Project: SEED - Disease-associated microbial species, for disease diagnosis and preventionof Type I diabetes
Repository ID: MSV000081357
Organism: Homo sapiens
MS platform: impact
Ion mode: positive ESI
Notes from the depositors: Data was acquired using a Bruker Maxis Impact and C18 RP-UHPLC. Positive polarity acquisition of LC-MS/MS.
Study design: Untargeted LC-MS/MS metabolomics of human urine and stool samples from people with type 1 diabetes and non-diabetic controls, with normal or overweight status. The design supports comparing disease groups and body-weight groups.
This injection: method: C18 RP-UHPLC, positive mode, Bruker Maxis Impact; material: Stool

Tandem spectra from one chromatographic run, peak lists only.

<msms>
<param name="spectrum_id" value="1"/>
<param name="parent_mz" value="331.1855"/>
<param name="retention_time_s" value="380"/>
<mz>149.0587 163.0744 331.1851 119.0481 105.0322 164.0784 150.0604 311.1861</mz>
<height>100.0 54.4 47.4 45.3 30.9 9.0 5.5 4.1</height>
</msms>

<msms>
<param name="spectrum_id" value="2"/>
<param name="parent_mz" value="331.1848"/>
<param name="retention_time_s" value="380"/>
<mz>149.0587 331.1858 105.0320 163.0739 119.0482 150.0618 95.0854 91.0544 164.0764 133.0999 329.1939 240.0153 93.0697 106.0360</mz>
<height>100.0 67.8 43.2 35.1 25.1 14.4 8.3 6.7 6.2 6.0 4.6 4.5 4.4 4.1</height>
</msms>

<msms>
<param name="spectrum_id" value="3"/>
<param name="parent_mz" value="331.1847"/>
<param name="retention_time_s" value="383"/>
<mz>149.0588 331.1850 105.0330 95.0855 311.1863 329.1971 109.1012 137.0939 150.0614 147.1180 123.1142 139.0758 106.0357</mz>
<height>100.0 94.5 25.7 23.3 22.1 11.7 9.9 9.0 8.7 7.6 6.3 5.5 5.2</height>
</msms>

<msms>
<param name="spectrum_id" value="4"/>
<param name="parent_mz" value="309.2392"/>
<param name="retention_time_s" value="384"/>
<mz>165.0896 179.1048 95.0845 81.0691 93.0691 109.1008 107.0845 166.0921 79.0535 91.0538 193.1210 121.1017 67.0534 105.0354 263.1992 135.1166 192.1383 119.0831 151.1090</mz>
<height>100.0 25.5 24.9 22.0 12.0 11.4 10.9 10.0 9.7 9.6 9.2 6.9 6.6 5.8 5.7 5.6 5.3 4.8 4.2</height>
</msms>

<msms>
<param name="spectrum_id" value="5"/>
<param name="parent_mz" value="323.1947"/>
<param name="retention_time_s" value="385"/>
<mz>136.9984 155.0091 109.0040</mz>
<height>100.0 13.0 10.7</height>
</msms>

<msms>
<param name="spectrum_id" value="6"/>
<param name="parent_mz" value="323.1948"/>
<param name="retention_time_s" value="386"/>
<mz>136.9985 156.9877 223.0734 195.0795 167.0829 155.0100 98.9818 138.9771 110.9828 109.0050 251.0675 177.0685</mz>
<height>100.0 17.4 15.1 14.5 12.2 9.2 8.0 7.3 6.9 6.8 5.8 4.2</height>
</msms>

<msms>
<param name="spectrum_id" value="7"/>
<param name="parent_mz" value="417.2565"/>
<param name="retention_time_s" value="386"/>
<mz>415.3002 417.2563 135.1156 109.0987 81.0688 159.1122 399.3269 119.0854 315.2220 121.1009 133.0962 93.0708 147.0797 145.0997 105.0691 397.3083 113.0215 185.0053 149.1318 414.2826 171.1142 398.3013</mz>
<height>100.0 99.1 22.3 16.9 16.5 15.8 15.1 14.5 10.8 10.7 10.6 10.2 10.2 9.9 9.7 9.7 9.3 8.9 8.9 8.7 8.4 8.4</height>
</msms>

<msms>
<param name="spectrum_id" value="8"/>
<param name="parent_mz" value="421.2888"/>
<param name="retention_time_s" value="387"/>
<mz>421.2875 419.2751 418.3252 419.3297 418.3606 353.1979 375.2024 161.1318 95.0479 202.1226 95.0829 335.1840 123.1142 400.3206 401.3336 159.1165 133.1000 359.2604 418.2646 109.0980 119.0823 361.2680</mz>
<height>100.0 34.1 10.4 8.5 6.9 6.8 6.2 6.1 5.6 5.4 5.2 5.2 5.1 5.1 4.8 4.8 4.6 4.4 4.3 4.1 4.0 4.0</height>
</msms>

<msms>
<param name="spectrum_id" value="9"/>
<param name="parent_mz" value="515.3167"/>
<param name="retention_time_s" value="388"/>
<mz>137.0446 515.3193 513.3163 459.2423 138.0471 149.0572 513.2742 512.2930</mz>
<height>100.0 21.7 12.6 7.5 6.8 5.6 5.1 4.6</height>
</msms>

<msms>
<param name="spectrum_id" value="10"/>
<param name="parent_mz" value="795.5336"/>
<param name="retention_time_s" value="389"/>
<mz>795.5348 793.4521 792.4562 792.9558 365.1343</mz>
<height>100.0 1.5 1.3 1.2 0.8</height>
</msms>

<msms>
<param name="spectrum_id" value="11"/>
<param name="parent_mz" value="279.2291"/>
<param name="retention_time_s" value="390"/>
<mz>95.0846 81.0695 215.0206 67.0551 107.0847 109.0995 93.0691 131.0842 197.0121 135.1136 178.9996 79.0537 149.1306 173.1315 121.0995 123.1145 150.1295 137.1309 147.1160 133.1013 145.0988 159.1154</mz>
<height>100.0 97.5 38.9 33.6 29.8 27.9 24.6 19.9 17.4 14.8 14.7 14.5 13.8 13.3 11.9 10.6 10.1 9.7 9.1 8.5 8.0 7.8</height>
</msms>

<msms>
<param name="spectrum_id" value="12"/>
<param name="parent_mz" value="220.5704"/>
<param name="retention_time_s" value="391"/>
<mz>105.0323 215.0193 197.0105 178.9986 150.9828 160.9908 77.0389 168.9909 216.0221 153.9891 95.0502 166.9980 180.0039 151.9830 219.0140 170.9950 217.0741 116.9996 152.9854</mz>
<height>100.0 81.3 64.0 48.5 18.6 18.3 14.7 10.8 8.3 5.7 5.5 5.5 5.0 4.7 4.6 4.5 4.4 4.3 4.2</height>
</msms>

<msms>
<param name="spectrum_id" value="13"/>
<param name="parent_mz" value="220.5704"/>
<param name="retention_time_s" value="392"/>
<mz>105.0332 215.0212 197.0102 179.0003 95.0480 150.9816 160.9888 168.9929 216.0235 77.0369 56.9644 106.0364 117.0000 212.9854 167.9935 198.0098</mz>
<height>100.0 76.8 68.2 36.5 21.4 15.8 12.9 11.1 8.0 6.7 6.1 5.4 5.1 4.4 4.3 4.3</height>
</msms>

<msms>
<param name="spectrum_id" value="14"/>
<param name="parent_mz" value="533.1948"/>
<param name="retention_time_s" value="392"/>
<mz>105.0324 503.1311 163.0741 362.1234 504.1354 531.3506 399.1061 164.0772 521.1406 215.0193 106.0356 363.1282 505.1374 197.0108 359.0771 531.2965 530.3648 522.1472 341.0658</mz>
<height>100.0 98.3 86.9 80.5 35.3 27.0 11.7 11.1 10.9 10.7 9.6 8.5 7.5 6.6 5.7 5.1 4.7 4.3 4.3</height>
</msms>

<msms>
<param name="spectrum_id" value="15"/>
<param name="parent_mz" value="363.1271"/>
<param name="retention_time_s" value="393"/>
<mz>105.0322 163.0737 215.0203 106.0359 164.0770 197.0103 179.0001 95.0484</mz>
<height>100.0 43.8 26.6 18.6 16.0 12.8 7.2 4.9</height>
</msms>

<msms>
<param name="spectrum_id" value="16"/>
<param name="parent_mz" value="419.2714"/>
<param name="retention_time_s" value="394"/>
<mz>419.2725 253.0836 149.0594 359.2526 105.0319 417.2543 209.0565 416.3026 417.3008 417.2208 341.2378 210.0636 254.0897 317.2470 163.0738 416.2406 109.1020 150.0618 165.0862 107.0858 161.1300 159.1156</mz>
<height>100.0 16.7 15.0 14.8 10.2 10.2 6.3 6.1 4.6 4.5 4.1 3.9 3.8 3.5 3.0 3.0 3.0 3.0 2.9 2.8 2.7 2.5</height>
</msms>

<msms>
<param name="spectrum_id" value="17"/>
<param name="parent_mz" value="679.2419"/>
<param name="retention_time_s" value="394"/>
<mz>337.1010 365.1319 676.3932 676.8957 338.1042 366.1353 677.3976 335.2152</mz>
<height>100.0 69.2 33.4 28.1 21.9 16.2 14.9 11.0</height>
</msms>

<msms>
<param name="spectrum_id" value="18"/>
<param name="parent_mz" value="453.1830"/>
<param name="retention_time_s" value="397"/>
<mz>453.1826 155.0687 145.1203 163.1312 157.0837 89.0592 331.1489 111.0434 317.1922 173.0785 313.1596 217.1020 101.0949 255.1543 261.1296 451.3066 369.1567 107.0688 156.0729 208.9614 318.1937 154.9321</mz>
<height>100.0 26.5 8.3 7.2 6.1 5.9 5.3 4.4 4.4 4.1 3.3 2.4 2.4 1.9 1.9 1.9 1.8 1.8 1.5 1.4 1.3 1.3</height>
</msms>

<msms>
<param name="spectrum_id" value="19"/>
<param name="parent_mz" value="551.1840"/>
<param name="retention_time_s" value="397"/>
<mz>149.0581 105.0321 150.0613 193.0834</mz>
<height>100.0 11.3 10.7 7.0</height>
</msms>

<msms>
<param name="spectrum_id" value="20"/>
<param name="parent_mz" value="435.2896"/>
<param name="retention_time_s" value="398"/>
<mz>272.2067 254.1952 155.0678 255.2062 273.2177 271.2026 253.1900 158.0796 159.1158 157.0971 414.3034 160.0948 309.2541 121.1019 175.1094 158.1020 415.3127 163.0709 147.1138 149.0562 217.1049 145.0982</mz>
<height>100.0 75.2 67.8 51.9 48.0 41.2 30.9 28.8 24.2 22.5 22.3 22.0 19.5 19.2 18.0 17.2 16.7 16.5 15.5 15.1 14.7 14.4</height>
</msms>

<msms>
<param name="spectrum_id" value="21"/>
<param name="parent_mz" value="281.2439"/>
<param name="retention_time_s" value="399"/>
<mz>95.0843 133.0991 109.1000 81.0685 105.0691 147.1157 97.1007 121.1000 83.0856 119.0839 161.1313 93.0687 91.0531 149.1311 123.1142 107.0846 135.1155 245.2222 175.1457 137.1312 79.0529 189.1616</mz>
<height>100.0 67.8 59.2 52.2 51.8 51.5 42.6 41.6 41.2 40.0 38.3 37.2 35.7 32.9 30.4 30.2 28.5 23.4 23.1 22.6 21.8 21.5</height>
</msms>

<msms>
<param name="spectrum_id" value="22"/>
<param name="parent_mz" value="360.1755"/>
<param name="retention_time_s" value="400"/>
<mz>163.0732 105.0320 164.0762 215.0199 106.0355 197.0094</mz>
<height>100.0 93.5 10.1 8.6 6.4 6.2</height>
</msms>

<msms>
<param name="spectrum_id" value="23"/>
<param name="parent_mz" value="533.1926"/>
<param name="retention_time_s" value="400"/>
<mz>163.0733 105.0321 503.1305 362.1230 399.1059 301.1054 521.1404 504.1340 381.0961 164.0770 215.0195 400.1098 363.1264 149.0577 197.0094 522.1447 106.0351 505.1346 179.0001</mz>
<height>100.0 87.8 79.6 77.9 45.4 28.0 27.7 24.3 13.3 11.6 11.4 10.4 10.1 9.4 8.6 8.6 7.7 5.3 4.8</height>
</msms>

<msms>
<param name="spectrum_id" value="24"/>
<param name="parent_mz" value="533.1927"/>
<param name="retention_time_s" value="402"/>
<mz>163.0731 105.0319 503.1302 362.1227 399.1058 521.1395 301.1052 504.1330 381.0959 149.0577 164.0763 215.0197 400.1100 197.0094 363.1251 522.1435 106.0355 178.9988 505.1355</mz>
<height>100.0 88.9 73.9 68.0 45.4 25.7 24.8 23.6 14.8 12.8 12.6 11.7 11.0 8.7 8.3 8.0 7.8 4.8 4.7</height>
</msms>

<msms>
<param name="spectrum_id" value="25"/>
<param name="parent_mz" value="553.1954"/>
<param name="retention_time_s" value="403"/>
<mz>553.1952 333.0895 431.1613 334.0930 432.1654 163.0737 106.0482 149.0575 551.3183 550.3138 233.0751 388.3004 133.0836 105.0319 361.1242 551.6491 177.1089</mz>
<height>100.0 21.6 16.3 5.1 3.2 2.7 2.6 2.6 2.1 1.8 1.5 1.5 1.4 1.1 1.0 0.9 0.9</height>
</msms>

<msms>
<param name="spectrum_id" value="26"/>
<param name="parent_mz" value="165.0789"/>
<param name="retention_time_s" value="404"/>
<mz>105.0336 95.0477 77.0378 106.0364</mz>
<height>100.0 30.8 22.6 11.0</height>
</msms>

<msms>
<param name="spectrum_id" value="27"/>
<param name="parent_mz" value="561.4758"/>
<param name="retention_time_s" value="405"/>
<mz>561.4763 559.3699 543.4662 307.2571 321.2733 95.0833 419.3806 449.3536 433.3961 109.0982 463.3692 81.0683 405.3644 293.2421 435.3366 431.3775 123.1136 544.4694 209.1500 135.1139 97.0991 195.1349</mz>
<height>100.0 17.4 12.0 10.1 9.2 8.2 7.6 7.0 5.8 5.6 5.3 5.0 5.0 5.0 4.9 4.6 4.3 4.3 4.0 4.0 3.9 3.8</height>
</msms>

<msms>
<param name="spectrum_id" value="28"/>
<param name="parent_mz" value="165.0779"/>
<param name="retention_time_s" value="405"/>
<mz>105.0329 95.0474 77.0375 106.0359</mz>
<height>100.0 33.9 22.0 12.4</height>
</msms>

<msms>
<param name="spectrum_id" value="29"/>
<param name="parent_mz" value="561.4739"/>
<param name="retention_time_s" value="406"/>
<mz>561.4749 559.3682 543.4644 133.0835 95.0836 307.2562 419.3789 89.0576 109.0989 321.2722 405.3636 463.3665 293.2415 121.0620 449.3509 451.2188 544.4669 247.2007 81.0681 407.1945 291.2262 177.1093</mz>
<height>100.0 12.1 10.9 9.9 9.5 9.4 9.3 8.5 8.3 7.8 7.2 6.7 6.6 6.0 5.5 5.5 5.5 5.4 5.2 4.5 4.4 4.4</height>
</msms>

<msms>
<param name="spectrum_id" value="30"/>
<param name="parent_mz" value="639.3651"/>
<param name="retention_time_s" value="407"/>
<mz>639.3616 133.0833 637.3560 637.6885 177.1081 89.0575 247.2005 451.2182 407.1937 144.0738 495.2446 166.0874 291.2255 121.0625 337.1971 338.2022 636.4182 221.1342 366.1299 365.1277 188.0996 363.1675</mz>
<height>100.0 10.5 10.3 10.3 5.8 5.8 5.4 4.8 4.4 4.3 3.6 3.5 3.3 2.5 2.4 2.3 1.8 1.7 1.6 1.6 1.6 1.5</height>
</msms>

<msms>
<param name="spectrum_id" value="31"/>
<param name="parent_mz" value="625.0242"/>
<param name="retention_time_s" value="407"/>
<mz>622.0135 625.0200 623.0162 539.9928 622.6796</mz>
<height>100.0 32.0 21.4 9.9 4.7</height>
</msms>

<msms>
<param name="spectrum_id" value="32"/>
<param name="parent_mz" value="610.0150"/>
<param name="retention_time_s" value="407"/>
<mz>610.0103 608.0052 608.3402 133.0829 177.1080 247.2000 89.0577 451.2195 407.1943 144.0739 495.2448 166.0868 121.0621 291.2248 124.0784 221.1337 147.0773 363.1704 188.1004 539.2681 102.0654 408.1979</mz>
<height>100.0 14.5 12.8 12.3 6.3 6.2 6.2 5.4 5.1 4.8 4.3 3.9 3.8 2.8 2.4 2.3 2.3 2.0 1.8 1.7 1.6 1.6</height>
</msms>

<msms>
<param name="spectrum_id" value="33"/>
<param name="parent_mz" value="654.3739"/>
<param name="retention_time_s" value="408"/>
<mz>654.3702 133.0829 652.3655 652.0309 89.0575 177.1083 247.1998 451.2192 144.0736 407.1938 652.6981 365.1279 291.2244 166.0872 353.1703 651.4407 337.1596 495.2441 210.1115 363.1703 335.1577 121.0614</mz>
<height>100.0 11.9 10.2 9.6 7.3 6.8 6.7 6.5 5.9 5.7 5.6 5.0 4.7 4.4 4.0 3.7 3.4 3.2 2.7 2.7 2.5 2.4</height>
</msms>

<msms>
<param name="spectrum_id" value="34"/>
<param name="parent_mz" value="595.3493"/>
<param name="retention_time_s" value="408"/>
<mz>595.3463 593.3415 593.6753 133.0854 89.0594 177.1115 247.2049 451.2281 407.2025 121.0639 144.0766 495.2534 291.2316 166.0901 165.0899 147.0798 124.0802 363.1770 188.1035 539.2804 102.0672 85.1015</mz>
<height>100.0 17.0 15.0 12.0 7.5 7.1 6.4 5.9 4.9 4.7 3.8 3.7 3.3 3.1 2.1 2.0 2.0 2.0 1.7 1.6 1.6 1.6</height>
</msms>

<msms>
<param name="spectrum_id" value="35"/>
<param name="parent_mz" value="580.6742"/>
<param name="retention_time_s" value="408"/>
<mz>580.6708 578.6647 578.9993 133.0852 89.0594 177.1112 247.2042 407.2022 451.2273 121.0646 495.2539 166.0903 144.0768 291.2300 578.3633 363.1772 147.0800 124.0800 102.0671 221.1375 539.2813 165.0907</mz>
<height>100.0 21.3 20.4 14.1 8.3 7.6 7.2 6.8 6.7 6.2 4.9 3.9 3.9 3.1 3.0 2.9 2.4 2.2 2.2 2.1 2.1 2.0</height>
</msms>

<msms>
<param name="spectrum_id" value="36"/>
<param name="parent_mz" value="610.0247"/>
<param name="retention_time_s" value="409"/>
<mz>610.0215 608.3491 608.0154 133.0856 89.0598 247.2050 451.2286 177.1110 407.2006 144.0764 121.0634 495.2541 606.4234 166.0896 607.4254 291.2310 363.1750 165.0909 147.0796 221.1375 102.0672 188.1030</mz>
<height>100.0 14.9 14.5 11.6 7.7 6.1 5.7 5.3 5.1 5.0 4.5 4.1 4.0 3.5 3.2 3.0 2.2 2.2 2.0 2.0 1.8 1.6</height>
</msms>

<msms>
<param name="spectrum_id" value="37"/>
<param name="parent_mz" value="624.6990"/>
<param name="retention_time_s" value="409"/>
<mz>622.0255 623.0276 624.6973 540.0029 477.9868</mz>
<height>100.0 20.2 17.5 10.7 4.1</height>
</msms>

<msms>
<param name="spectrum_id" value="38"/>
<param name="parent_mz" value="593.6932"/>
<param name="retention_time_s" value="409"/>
<mz>133.0854 89.0594 177.1117 247.2049 121.0644 451.2286 407.2019 144.0767 495.2546 291.2298 166.0908 591.3993 165.0904 124.0799 363.1756 590.3964 147.0799 102.0679 221.1363 539.2795</mz>
<height>100.0 61.3 49.7 46.4 44.9 43.7 37.0 34.8 31.5 29.9 24.3 24.1 18.9 17.0 16.0 15.4 15.2 14.1 13.1 12.9</height>
</msms>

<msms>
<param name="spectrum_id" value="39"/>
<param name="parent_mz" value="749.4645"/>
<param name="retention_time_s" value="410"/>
<mz>749.4603 133.0882 247.2096 89.0614 177.1152 291.2363 746.4512 746.9606 144.0798 121.0665 166.0933 451.2373 407.2096 747.4684 165.0947 124.0831 221.1418 102.0694 495.2645 147.0829 188.1070 292.2397</mz>
<height>100.0 8.2 5.0 4.6 4.4 3.8 3.0 3.0 2.2 2.2 2.1 2.0 1.8 1.8 1.5 1.4 1.3 1.3 1.2 1.1 1.1 1.0</height>
</msms>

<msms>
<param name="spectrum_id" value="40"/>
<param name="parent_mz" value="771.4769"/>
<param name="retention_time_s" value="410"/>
<mz>771.4739 133.0880 247.2101 177.1152 291.2367 89.0611 768.9763 768.4651 769.4869 144.0797 451.2363 166.0936 121.0669 407.2118 165.0940 147.0830 188.1062 495.2639 221.1427 124.0828 248.2133 155.1021</mz>
<height>100.0 8.1 4.6 4.1 3.8 3.8 3.3 2.9 2.4 2.2 2.1 2.1 1.6 1.5 1.2 1.2 1.2 1.2 1.1 1.0 0.9 0.9</height>
</msms>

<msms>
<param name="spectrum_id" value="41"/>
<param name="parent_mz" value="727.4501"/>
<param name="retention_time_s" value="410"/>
<mz>727.4467 133.0880 247.2100 177.1151 291.2367 89.0612 724.4374 724.9444 121.0669 144.0795 166.0932 451.2373 725.4509 407.2111 165.0942 102.0692 495.2631 221.1418 124.0828 188.1066 155.1022 147.0828</mz>
<height>100.0 8.1 4.7 4.3 3.8 3.6 3.3 2.8 2.1 1.9 1.9 1.8 1.6 1.5 1.5 1.4 1.3 1.2 1.2 1.2 1.0 1.0</height>
</msms>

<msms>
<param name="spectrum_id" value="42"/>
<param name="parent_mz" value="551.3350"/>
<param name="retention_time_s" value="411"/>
<mz>551.3320 549.3265 549.6595 133.0883 89.0613 121.0665 451.2371 177.1155 407.2118 247.2100 495.2626 144.0789 165.0934 166.0937 102.0695 147.0829 363.1821 85.1020 291.2360 124.0834 221.1423 452.2414</mz>
<height>100.0 43.2 32.8 18.4 12.7 11.1 9.4 9.3 8.8 8.3 5.7 5.0 4.3 4.2 3.8 3.7 3.4 3.4 3.4 3.2 2.5 2.4</height>
</msms>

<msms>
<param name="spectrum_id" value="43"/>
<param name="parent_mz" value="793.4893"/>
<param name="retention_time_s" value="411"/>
<mz>793.4877 133.0881 247.2098 177.1153 790.9958 291.2368 89.0613 790.4776 791.4995 144.0795 166.0938 451.2385 188.1067 407.2110 495.2621 121.0671 221.1419 165.0941 147.0822 124.0828 292.2420 248.2131</mz>
<height>100.0 6.9 4.0 3.9 3.9 3.8 3.4 3.2 2.6 2.4 2.2 2.0 1.6 1.5 1.4 1.3 1.2 1.1 1.0 0.9 0.9 0.8</height>
</msms>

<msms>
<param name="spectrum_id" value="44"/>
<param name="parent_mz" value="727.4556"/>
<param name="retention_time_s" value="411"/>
<mz>727.4524 133.0892 247.2114 89.0618 177.1166 724.4434 291.2389 724.9484 144.0806 451.2405 121.0674 166.0946 725.4536 407.2129 165.0950 495.2674 188.1076 221.1440 147.0837 102.0701 124.0840 292.2415</mz>
<height>100.0 6.8 4.2 3.8 3.3 3.3 3.1 3.0 1.9 1.7 1.7 1.6 1.5 1.5 1.2 1.1 1.0 0.9 0.9 0.9 0.9 0.7</height>
</msms>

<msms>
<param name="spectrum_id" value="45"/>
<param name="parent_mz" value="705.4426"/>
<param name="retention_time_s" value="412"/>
<mz>705.4388 133.0891 247.2118 702.4302 177.1164 89.0619 291.2392 702.9335 121.0678 144.0809 703.4361 451.2415 166.0946 407.2135 165.0949 147.0843 124.0837 495.2677 102.0700 221.1441 188.1082 155.1031</mz>
<height>100.0 6.9 4.1 3.6 3.4 3.2 3.1 2.9 2.1 1.7 1.7 1.6 1.5 1.3 1.2 1.2 1.1 1.1 0.9 0.9 0.8 0.7</height>
</msms>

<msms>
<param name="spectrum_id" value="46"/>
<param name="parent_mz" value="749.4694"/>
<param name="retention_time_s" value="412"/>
<mz>749.4662 359.3026 133.0891 247.2116 177.1163 291.2389 746.4558 89.0619 746.9633 166.0944 144.0805 747.4746 451.2405 407.2130 121.0677 495.2676 188.1085 165.0950 147.0838 341.2916 360.3051 221.1434</mz>
<height>100.0 6.5 5.9 3.8 3.3 3.2 3.0 3.0 2.8 2.1 2.1 2.1 1.9 1.5 1.4 1.2 1.1 1.0 1.0 0.9 0.8 0.8</height>
</msms>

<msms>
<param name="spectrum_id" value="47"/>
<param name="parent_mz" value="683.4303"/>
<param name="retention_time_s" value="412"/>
<mz>683.4253 133.0893 247.2117 680.4166 177.1165 89.0619 680.9191 291.2390 121.0674 144.0808 451.2395 407.2138 681.4224 165.0952 166.0950 495.2677 147.0839 124.0839 102.0703 188.1081 221.1437 248.2149</mz>
<height>100.0 6.4 3.9 3.7 3.2 3.0 3.0 2.8 2.0 1.5 1.5 1.3 1.3 1.3 1.3 1.1 1.0 1.0 0.9 0.9 0.9 0.8</height>
</msms>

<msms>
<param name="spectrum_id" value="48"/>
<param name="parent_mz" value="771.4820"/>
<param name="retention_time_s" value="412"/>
<mz>771.4797 133.0891 247.2115 177.1163 89.0618 291.2384 768.9803 768.4698 144.0809 769.4886 166.0942 451.2390 407.2136 121.0677 495.2675 147.0843 165.0947 221.1434 188.1079 210.1227 399.2966 124.0840</mz>
<height>100.0 7.1 3.9 3.5 3.4 3.3 3.3 2.8 2.4 2.2 2.2 2.0 1.7 1.4 1.4 1.1 1.0 1.0 1.0 0.9 0.8 0.8</height>
</msms>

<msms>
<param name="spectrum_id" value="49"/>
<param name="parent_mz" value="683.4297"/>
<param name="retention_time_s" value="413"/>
<mz>683.4275 133.0894 680.4182 247.2126 89.0622 680.9211 177.1171 291.2398 121.0681 451.2429 144.0811 681.4243 166.0953 407.2158 495.2698 165.0955 147.0845 124.0841 221.1449 188.1084 102.0702 248.2157</mz>
<height>100.0 4.9 3.6 3.4 3.0 2.7 2.6 2.3 1.8 1.6 1.6 1.4 1.4 1.4 1.0 1.0 0.9 0.9 0.8 0.7 0.7 0.6</height>
</msms>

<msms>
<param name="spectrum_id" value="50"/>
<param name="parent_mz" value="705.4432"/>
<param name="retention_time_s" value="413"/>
<mz>705.4413 133.0895 702.4310 247.2127 702.9355 177.1171 89.0621 291.2398 166.0951 144.0813 451.2428 407.2143 121.0682 703.4366 495.2701 188.1089 147.0845 165.0959 221.1447 85.1039 102.0705 124.0844</mz>
<height>100.0 5.1 3.6 3.3 2.9 2.7 2.6 2.3 1.7 1.7 1.7 1.5 1.5 1.5 1.2 1.0 1.0 0.9 0.9 0.7 0.6 0.6</height>
</msms>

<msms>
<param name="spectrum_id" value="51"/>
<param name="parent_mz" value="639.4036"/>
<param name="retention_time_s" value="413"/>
<mz>639.4002 133.0896 636.3910 247.2128 636.8933 89.0622 177.1170 121.0679 291.2399 637.3931 144.0813 451.2416 407.2147 147.0844 165.0954 166.0951 124.0844 495.2692 248.2167 221.1449 102.0703 155.1040</mz>
<height>100.0 5.2 4.3 3.6 2.7 2.6 2.3 1.8 1.8 1.5 1.4 1.3 1.1 1.0 1.0 1.0 0.9 0.9 0.8 0.7 0.7 0.6</height>
</msms>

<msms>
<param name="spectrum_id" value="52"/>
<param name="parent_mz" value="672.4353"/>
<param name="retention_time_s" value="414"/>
<mz>133.0895 247.2126 89.0621 291.2396 177.1177 451.2431 407.2153 669.4023 144.0809 639.4014 495.2686 166.0953 121.0683 669.9047 363.1863 639.9020 647.3832 147.0847 165.0959 248.2154 221.1443 647.8839</mz>
<height>100.0 69.1 62.5 54.8 53.7 52.2 44.9 39.5 37.3 37.1 32.4 29.5 26.6 23.7 20.6 18.5 18.4 18.1 17.2 16.3 14.1 13.7</height>
</msms>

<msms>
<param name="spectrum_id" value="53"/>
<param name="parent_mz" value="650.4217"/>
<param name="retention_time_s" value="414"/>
<mz>133.0895 247.2124 89.0622 407.2142 451.2418 177.1174 291.2390 495.2704 144.0809 617.3859 647.3919 166.0956 121.0675 147.0846 363.1872 647.8898 149.1002 165.0955 617.8872 221.1446 248.2157 625.3698</mz>
<height>100.0 73.3 69.5 58.9 57.8 54.8 51.0 44.8 35.5 28.9 28.6 27.9 26.7 26.2 20.9 18.4 17.7 17.5 16.4 15.7 15.0 14.7</height>
</msms>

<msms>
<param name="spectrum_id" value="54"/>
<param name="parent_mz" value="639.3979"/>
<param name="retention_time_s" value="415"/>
<mz>639.3969 133.0889 636.3873 247.2110 636.8891 89.0618 177.1161 121.0677 291.2381 451.2393 144.0805 637.3913 407.2119 495.2668 166.0937 165.0949 147.0842 221.1438 248.2153 124.0835 188.1068 102.0698</mz>
<height>100.0 4.2 4.0 2.6 2.6 2.5 1.9 1.9 1.5 1.4 1.4 1.3 1.2 1.1 1.0 0.9 0.9 0.6 0.6 0.6 0.5 0.5</height>
</msms>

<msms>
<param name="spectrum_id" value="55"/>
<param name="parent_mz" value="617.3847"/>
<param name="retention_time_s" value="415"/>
<mz>617.3830 614.3735 133.0887 247.2106 614.8758 89.0614 177.1161 121.0671 540.0168 615.3774 291.2381 451.2393 144.0803 407.2120 495.2665 166.0947 147.0839 165.0944 558.0276 102.0702 477.9990 85.1030</mz>
<height>100.0 4.6 3.6 2.9 2.8 2.1 1.9 1.8 1.7 1.5 1.5 1.3 1.3 1.2 1.0 0.9 0.9 0.8 0.7 0.7 0.7 0.6</height>
</msms>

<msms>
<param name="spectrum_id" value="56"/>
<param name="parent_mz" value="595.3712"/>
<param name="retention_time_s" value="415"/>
<mz>595.3697 592.3599 133.0890 592.8618 247.2113 89.0619 121.0675 177.1164 593.3633 291.2390 451.2389 407.2119 144.0805 495.2668 165.0952 147.0836 166.0941 102.0703 85.1033 124.0846 248.2146</mz>
<height>100.0 4.5 3.9 2.9 2.8 2.3 1.9 1.8 1.7 1.4 1.2 1.1 1.0 0.9 0.9 0.8 0.8 0.5 0.5 0.5 0.5</height>
</msms>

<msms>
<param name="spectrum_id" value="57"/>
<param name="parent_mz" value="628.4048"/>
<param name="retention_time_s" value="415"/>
<mz>133.0885 247.2113 451.2401 89.0618 177.1165 595.3698 407.2135 291.2385 625.3749 495.2660 121.0675 144.0803 595.8724 603.3516 147.0840 363.1855 625.8734 166.0946 165.0958 624.8753 603.8546 452.2404</mz>
<height>100.0 64.1 54.7 54.4 52.0 48.9 46.6 41.5 38.9 36.6 36.5 29.0 26.6 25.9 22.2 20.5 20.3 18.8 17.7 17.6 17.4 14.3</height>
</msms>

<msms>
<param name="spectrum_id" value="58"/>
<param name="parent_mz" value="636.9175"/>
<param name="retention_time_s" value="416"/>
<mz>133.0887 247.2113 633.4316 89.0620 177.1160 291.2384 634.4362 121.0673 451.2407 407.2125 144.0802 166.0946 165.0948 495.2660 147.0834 188.1080 149.0989 221.1432 363.1853 124.0846 210.1232 248.2146</mz>
<height>100.0 61.3 59.1 57.8 52.4 45.4 37.2 36.9 35.6 28.1 27.3 26.5 21.4 20.6 17.5 16.4 14.9 14.6 11.6 10.5 10.4 9.3</height>
</msms>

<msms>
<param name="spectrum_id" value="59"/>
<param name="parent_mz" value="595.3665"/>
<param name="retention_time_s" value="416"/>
<mz>595.3663 592.3571 133.0881 592.8599 247.2100 89.0612 121.0665 177.1153 451.2374 593.3608 291.2370 407.2091 144.0790 495.2630 147.0827 165.0939 166.0935 248.2136 85.1027 124.0826 221.1422 149.0977</mz>
<height>100.0 4.4 3.9 2.8 2.4 2.2 1.8 1.8 1.6 1.6 1.3 1.3 1.1 0.9 0.9 0.9 0.8 0.6 0.5 0.5 0.5 0.5</height>
</msms>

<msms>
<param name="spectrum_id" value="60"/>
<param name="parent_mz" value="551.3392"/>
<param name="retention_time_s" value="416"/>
<mz>551.3394 548.3310 133.0881 548.8333 247.2104 89.0611 121.0669 549.3364 177.1154 451.2372 407.2122 291.2388 495.2639 165.0934 144.0792 147.0828 363.1857 85.1028 166.0937 102.0696 452.2397 539.2920</mz>
<height>100.0 5.0 3.5 3.2 2.8 2.5 2.4 1.9 1.7 1.4 1.3 1.3 1.1 0.9 0.9 0.9 0.6 0.6 0.6 0.6 0.6 0.5</height>
</msms>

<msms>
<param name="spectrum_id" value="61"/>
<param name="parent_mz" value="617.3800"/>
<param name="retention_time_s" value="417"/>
<mz>617.3799 319.2298 614.3712 540.0132 320.2338 133.0881 614.8727 615.3767 614.7077 247.2108 177.1152 615.0406 89.0613 451.2376 291.2369 477.9952 558.0236 121.0665 144.0797 166.0942 407.2108 495.2647</mz>
<height>100.0 18.4 4.3 4.1 3.8 3.4 2.8 2.7 2.7 2.5 2.3 2.3 2.2 1.6 1.5 1.5 1.5 1.5 1.4 1.2 1.1 1.0</height>
</msms>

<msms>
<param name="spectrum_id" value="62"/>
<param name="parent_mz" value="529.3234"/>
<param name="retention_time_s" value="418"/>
<mz>529.3239 526.3159 526.8182 121.0664 133.0880 527.3185 247.2083 89.0606 451.2348 407.2094 177.1148 291.2337 144.0785 495.2608 526.6493 149.0983 526.9860 85.1013 147.0828 165.0933 363.1830 525.2921</mz>
<height>100.0 5.4 3.9 3.2 3.1 2.5 2.2 2.2 1.7 1.6 1.4 1.1 1.1 1.0 1.0 0.9 0.9 0.8 0.8 0.7 0.7 0.7</height>
</msms>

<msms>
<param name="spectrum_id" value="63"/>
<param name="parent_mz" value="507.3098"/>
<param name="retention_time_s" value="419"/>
<mz>507.3111 504.3012 505.3105 133.0880 89.0614 504.8039 121.0664 247.2089 451.2321 177.1144 407.2107 211.0968 495.2634 85.1020 147.0818 363.1848 93.0717 291.2366 321.2468 165.0946 251.0825 463.2570</mz>
<height>100.0 5.5 4.1 4.0 3.8 3.7 3.6 3.3 2.0 1.9 1.7 1.6 1.5 1.2 1.1 1.1 1.0 1.0 0.9 0.9 0.8 0.8</height>
</msms>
